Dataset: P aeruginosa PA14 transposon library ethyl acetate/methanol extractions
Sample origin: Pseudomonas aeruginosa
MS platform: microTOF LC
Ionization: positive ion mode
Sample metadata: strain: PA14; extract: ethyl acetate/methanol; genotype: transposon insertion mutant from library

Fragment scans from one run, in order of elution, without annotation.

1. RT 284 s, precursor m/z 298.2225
mzs = np.array([130.0659,145.0542,158.0607,159.0697,160.0739,172.0778,173.0823,183.0688,184.0764,185.0852,186.0916,198.0922,199.0987,210.0908,296.2030,298.2192])
intensities = np.array([1,2,2,28,5,40,10,1,3,1,3,3,1,1,4,100])

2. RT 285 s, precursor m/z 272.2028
mzs = np.array([92.0588,93.0522,143.0965,156.0891,158.0702,159.0696,160.0639,162.0748,168.1005,172.0734,173.0755,173.9907,174.0916,175.0655,183.0773,184.0751,185.0815,186.0842,188.0743,198.1040,201.0937,207.9575,270.1826,272.2018])
intensities = np.array([6,6,6,3,5,41,9,4,5,18,5,6,7,21,4,35,21,8,15,4,4,3,39,100])

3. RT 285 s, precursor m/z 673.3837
mzs = np.array([129.0559,200.1007,211.1315,284.1653,286.1823,289.2053,298.2171,315.1086,333.1126,339.2185,346.1802,349.1732,358.1775,367.1721,371.2014,381.2588,382.2691,413.2740,471.7287,503.2310,504.2590,519.2023,525.3932,527.3225,528.3267,547.2836,671.3814,673.3829])
intensities = np.array([10,8,8,9,11,6,6,57,5,8,9,8,8,7,6,100,14,6,6,6,6,6,6,42,6,7,10,67])

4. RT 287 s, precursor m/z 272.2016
mzs = np.array([104.0515,120.0868,146.0549,147.0658,158.0624,159.0701,160.0802,168.0750,172.0762,173.0805,175.0635,176.0738,184.0766,185.0845,186.0935,187.1078,188.0701,189.0855,198.0863,204.0514,227.0933,270.1880,272.2009])
intensities = np.array([7,7,14,7,7,28,11,5,16,9,33,4,37,38,7,5,10,4,6,5,7,41,100])

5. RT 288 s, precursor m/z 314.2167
mzs = np.array([146.0601,147.0647,158.0584,159.0689,160.0718,162.0561,172.0785,173.0798,174.0573,175.0657,176.0684,183.0711,184.0785,185.0820,186.0831,187.0713,188.0737,196.0753,197.0843,198.0926,200.0984,210.0910,212.1105,224.1049,226.1220,296.2013,312.2295,314.2141])
intensities = np.array([7,7,5,24,6,10,18,4,8,25,6,6,12,9,5,3,13,3,4,19,4,3,3,4,4,6,13,100])

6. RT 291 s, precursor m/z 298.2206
mzs = np.array([144.0752,145.0546,146.0612,158.0580,159.0697,160.0745,168.0762,169.0886,172.0766,172.2151,173.0811,174.0637,175.0594,177.0394,183.0723,184.0771,185.0820,186.0943,188.0731,189.0856,196.0769,198.0954,201.0760,210.0935,211.1010,212.1055,296.2015,298.2181])
intensities = np.array([2,3,3,2,37,7,4,3,25,2,8,3,4,2,3,27,5,5,2,2,2,2,2,3,3,2,11,100])

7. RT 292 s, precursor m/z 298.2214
mzs = np.array([130.0692,154.0697,156.0892,158.0598,159.0687,160.0733,168.0815,170.0701,172.0787,173.0807,175.0726,182.0648,183.0710,184.0764,185.0843,186.0961,187.0957,198.0903,202.0894,210.0868,211.1000,214.1243,241.1456,245.1311,259.2811,276.0158,296.2029,298.2172])
intensities = np.array([1,1,1,1,21,8,3,1,20,2,1,1,2,23,16,3,1,3,1,3,2,1,1,1,1,1,7,100])

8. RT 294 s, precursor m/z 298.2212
mzs = np.array([120.0450,130.1010,145.0503,159.0690,160.0726,168.0790,170.0654,172.0762,173.0848,174.0636,175.0631,176.0739,177.0431,183.0737,184.0763,185.0848,186.0903,196.0784,198.0913,199.0976,200.1101,210.0929,211.0944,212.1096,242.1606,280.0228,296.2044,298.2186])
intensities = np.array([1,1,1,27,1,7,1,16,4,1,1,2,1,2,39,20,10,2,5,1,1,6,4,2,1,1,11,100])

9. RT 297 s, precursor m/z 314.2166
mzs = np.array([146.0617,147.0643,156.0735,158.0621,159.0700,160.0736,162.0565,172.0774,173.0786,174.0573,175.0636,176.0703,183.0701,184.0770,185.0779,186.0780,188.0715,189.0817,198.0913,199.0965,202.0917,212.1059,226.1225,240.1382,254.1600,296.2059,312.2329,314.2133])
intensities = np.array([7,2,3,5,20,5,9,12,2,8,13,5,4,19,6,3,13,4,13,3,2,4,3,4,2,4,8,100])

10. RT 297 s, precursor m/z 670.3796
mzs = np.array([131.0626,171.0027,171.0610,175.0438,185.0169,201.0130,211.1370,245.0377,281.0480,305.1305,313.1255,315.1055,317.1219,333.1141,345.6716,349.1407,357.1933,373.1455,381.2621,391.1662,409.1779,427.1775,447.2210,503.2455,504.2556,519.2028,527.3193,537.2228])
intensities = np.array([11,13,13,11,16,14,18,21,16,21,15,63,11,20,10,14,24,13,100,17,18,14,11,41,13,12,33,12])

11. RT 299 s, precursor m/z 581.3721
mzs = np.array([214.1155,230.1100,245.0316,286.1787,288.2007,298.2146,300.2213,307.1110,314.2112,315.2063,322.0556,328.1352,329.1289,365.1604,382.1626,453.1306,578.2342,581.3661])
intensities = np.array([9,8,5,7,7,8,8,10,7,7,9,5,6,5,10,9,8,100])

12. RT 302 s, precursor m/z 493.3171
mzs = np.array([127.0366,139.1142,153.1252,154.1364,225.9709,243.1293,279.0102,289.0214,292.0417,302.0936,345.9672,365.1435,383.1517,384.1776,388.4305,401.1632,403.1787,419.1690,420.1968,421.1766,421.4783,437.1859,438.2078,439.1823,440.1819,442.2064,445.1736,493.3118])
intensities = np.array([10,12,12,10,10,11,9,13,7,10,9,5,11,11,10,12,6,37,13,6,8,17,16,8,14,8,8,100])

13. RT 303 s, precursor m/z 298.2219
mzs = np.array([159.0688,160.0751,168.0809,172.0766,173.0837,184.0769,185.0834,186.0908,187.0949,198.0936,199.0992,298.2194])
intensities = np.array([22,2,6,12,2,38,22,5,1,6,1,100])

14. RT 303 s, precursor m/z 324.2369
mzs = np.array([145.0476,146.0319,156.0814,159.0686,160.0585,161.0737,168.0728,170.0618,172.0785,173.0783,183.0690,184.0736,185.0771,186.0968,190.0312,197.0740,198.0914,199.0989,201.1031,213.1185,217.0164,224.1113,248.0238,248.1049,254.1989,277.0760,322.2156,324.2348])
intensities = np.array([5,5,7,20,4,4,10,4,59,7,11,33,8,6,7,3,32,8,3,3,5,6,4,4,4,4,4,100])

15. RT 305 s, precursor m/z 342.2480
mzs = np.array([130.0720,145.0555,158.0604,159.0681,160.0787,162.0528,163.0538,168.0813,172.0809,173.0844,177.0333,183.0753,184.0767,185.0821,188.0792,196.0801,198.0913,200.0652,204.7626,228.1399,238.1232,240.2363,244.1394,252.1367,322.2251,324.2294,340.2277,342.2445])
intensities = np.array([6,6,28,39,31,10,8,6,18,13,5,6,11,6,10,10,15,6,5,9,8,9,13,8,5,14,39,100])

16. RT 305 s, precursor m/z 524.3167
mzs = np.array([71.0534,127.0656,169.0517,171.1360,172.1464,203.0269,211.1315,219.0214,222.1074,245.0314,245.1069,247.1315,247.2017,263.1240,268.1208,281.1227,286.1856,301.2416,314.1662,331.1443,357.1885,381.2637,382.2501,391.1784,394.1554,409.1777,415.2292,433.2335])
intensities = np.array([12,11,9,16,10,16,90,11,13,10,16,11,10,9,12,10,12,12,9,13,100,71,10,14,11,16,18,17])

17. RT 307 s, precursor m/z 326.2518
mzs = np.array([91.0590,95.0864,119.0834,159.0689,160.0735,172.0769,173.0851,174.0784,183.0663,184.0763,185.0856,186.0939,187.0997,190.0368,198.0944,199.0896,210.0870,212.1085,214.1278,225.1109,238.1269,254.1550,256.1725,284.2380,296.1964,303.0701,324.2349,326.2499])
intensities = np.array([1,1,1,12,8,38,15,2,2,16,13,6,1,2,18,3,1,2,2,1,2,2,1,2,2,1,50,100])

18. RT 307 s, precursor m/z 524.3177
mzs = np.array([97.0668,135.1216,140.9810,153.1265,169.0579,177.0058,187.0513,203.0229,203.1721,211.1300,245.0360,245.1038,247.0457,258.1540,263.0433,263.1188,267.1095,282.0321,287.1180,303.1144,311.1347,329.1100,348.1530,357.1856,379.2530,381.2619,382.2675,415.2399])
intensities = np.array([14,27,13,25,18,11,24,13,11,67,32,52,12,18,54,21,12,11,23,12,12,12,11,77,20,100,37,16])

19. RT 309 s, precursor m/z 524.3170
mzs = np.array([153.1335,158.9938,171.1347,185.0105,189.0071,203.0205,203.0911,211.1300,212.1419,227.1093,245.1063,259.1279,263.0434,264.1178,270.1232,281.1194,287.1222,305.1295,323.1438,327.7202,335.1351,357.1902,373.1476,381.2631,382.2721,397.2369,409.1772,415.2319])
intensities = np.array([14,9,15,11,12,10,15,54,10,10,29,10,30,11,8,14,19,10,12,11,13,97,15,100,9,9,16,22])

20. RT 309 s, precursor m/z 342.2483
mzs = np.array([132.0643,158.0606,159.0704,160.0756,161.1389,172.0790,173.0846,175.0623,181.0569,184.0798,186.0853,195.0930,197.0834,198.0908,200.1105,203.0306,212.1060,227.1036,231.0493,239.1313,240.2336,241.1463,245.1418,254.1754,324.2347,325.2363,340.2269,342.2448])
intensities = np.array([4,7,21,4,4,19,4,5,4,4,8,4,4,6,4,4,7,4,4,6,14,4,7,4,4,5,7,100])

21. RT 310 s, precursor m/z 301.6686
mzs = np.array([149.1373,159.0703,160.0467,168.0897,172.0793,173.0781,174.0585,175.0645,176.0743,183.0694,184.0798,185.0844,186.0655,187.0842,188.0733,189.0750,199.1019,202.0907,214.0879,215.0963,218.1546,230.1201,239.8415,284.1987,286.1986,291.1500,298.2229,299.2198])
intensities = np.array([20,58,19,20,15,32,56,100,15,36,16,21,14,17,76,47,23,17,31,16,18,36,18,17,32,16,18,33])

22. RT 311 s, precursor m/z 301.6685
mzs = np.array([91.0530,118.0701,131.0700,147.0662,159.0685,172.0817,174.0580,175.0642,176.0405,184.0798,186.0754,188.0707,189.0860,192.9799,202.0810,212.0782,212.2360,214.0786,215.0776,227.0901,230.1201,238.0877])
intensities = np.array([17,15,16,15,100,22,62,71,20,14,22,43,13,20,21,17,15,20,25,20,16,14])

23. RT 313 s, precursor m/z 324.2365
mzs = np.array([156.0816,159.0706,160.0768,168.0779,169.0827,170.0629,171.0686,172.0770,173.0849,180.0758,183.0702,184.0766,185.0841,186.0927,196.0785,197.0904,198.0929,199.0968,200.1081,210.0896,212.1091,214.1219,224.1125,225.1132,240.1400,254.1578,270.1913,324.2350])
intensities = np.array([1,14,9,3,1,1,2,37,6,1,12,21,11,8,1,1,33,8,3,4,3,2,2,2,1,1,1,100])

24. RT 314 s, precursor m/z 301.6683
mzs = np.array([120.8636,146.0595,149.9946,172.0796,173.0760,174.0838,175.0597,176.0845,183.0692,184.0797,185.0800,186.0614,188.0705,198.0957,200.0652,212.2358,230.1682,240.2363,254.1549,263.1137,286.1790,287.1827,299.2360])
intensities = np.array([71,92,51,37,51,60,40,40,43,31,42,78,95,38,45,43,42,35,52,85,40,34,100])

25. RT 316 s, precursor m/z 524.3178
mzs = np.array([85.0294,97.0668,112.9938,118.9999,135.1215,153.1255,169.0484,171.1389,182.0616,207.0309,209.0811,211.1296,227.0984,245.0318,245.1060,290.1609,296.1743,305.1334,313.1278,317.1054,331.1378,331.2488,340.1477,357.1890,381.2606,382.2627,391.1667,397.2167])
intensities = np.array([10,8,21,7,8,29,8,17,8,7,7,82,10,10,11,13,9,24,10,8,8,7,10,68,100,15,7,11])

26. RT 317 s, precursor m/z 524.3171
mzs = np.array([135.1247,153.1297,187.0605,191.0219,203.0228,209.0980,211.1310,221.0358,227.1053,245.0416,245.1087,263.0471,263.1152,269.1066,287.1179,305.1318,317.1335,329.1270,331.1383,337.2005,349.1588,357.1916,373.1664,381.2663,391.1642,397.2311,409.1723,433.2520])
intensities = np.array([8,12,20,8,11,8,100,14,17,15,21,11,22,8,16,17,11,16,13,8,9,72,8,63,9,12,10,9])

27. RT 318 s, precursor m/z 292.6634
mzs = np.array([67.9454,92.0470,110.9772,129.0493,135.0920,143.0057,146.9967,153.0251,157.0273,159.0019,161.0257,165.0096,167.0378,171.0330,185.0287,189.0460,209.0858,213.0819,221.0954,227.0964,229.1061,232.0581,241.0574,245.1080,259.0973,260.1551,263.1165,290.1940])
intensities = np.array([10,11,11,11,22,12,12,20,11,11,11,13,12,19,11,19,38,14,20,23,9,11,12,100,19,11,23,14])

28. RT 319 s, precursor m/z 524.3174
mzs = np.array([158.9971,171.1376,177.0118,203.0222,203.0910,211.1299,227.0979,245.0379,245.1087,263.0475,263.1198,269.1172,269.2493,287.1174,305.1279,313.1308,314.1024,317.1346,331.1471,335.1466,355.2068,357.1912,368.2490,381.2615,382.2727,397.2247,409.1679,433.2469])
intensities = np.array([15,9,10,19,8,87,15,14,20,35,29,10,7,18,22,7,7,9,12,8,9,88,8,100,7,8,12,19])

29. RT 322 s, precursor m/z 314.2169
mzs = np.array([146.0586,147.0681,158.0545,170.0978,172.0793,172.8494,174.0732,175.0629,185.0406,186.0564,187.0663,188.0738,189.0713,200.0793,203.0562,209.0842,221.0956,225.0903,227.0891,240.0977,245.1083,258.1432,263.1197,264.1172,274.1765,287.1250,312.2003,314.2161])
intensities = np.array([15,26,5,16,9,5,6,50,5,19,4,18,6,5,6,9,4,5,9,6,13,4,8,5,5,5,22,100])

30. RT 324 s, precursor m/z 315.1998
mzs = np.array([95.0863,146.0667,147.0637,150.0492,157.0306,160.0885,161.0497,170.1036,174.0608,175.0616,176.0574,185.0061,185.1188,186.0578,188.0720,189.0858,202.0863,209.0903,214.0783,216.1069,221.0352,221.1016,245.1035,261.0602,263.1161,296.3278,298.2511,313.1902])
intensities = np.array([8,20,20,11,10,8,8,16,27,100,9,8,7,37,73,10,10,14,8,7,7,7,9,9,9,13,6,10])
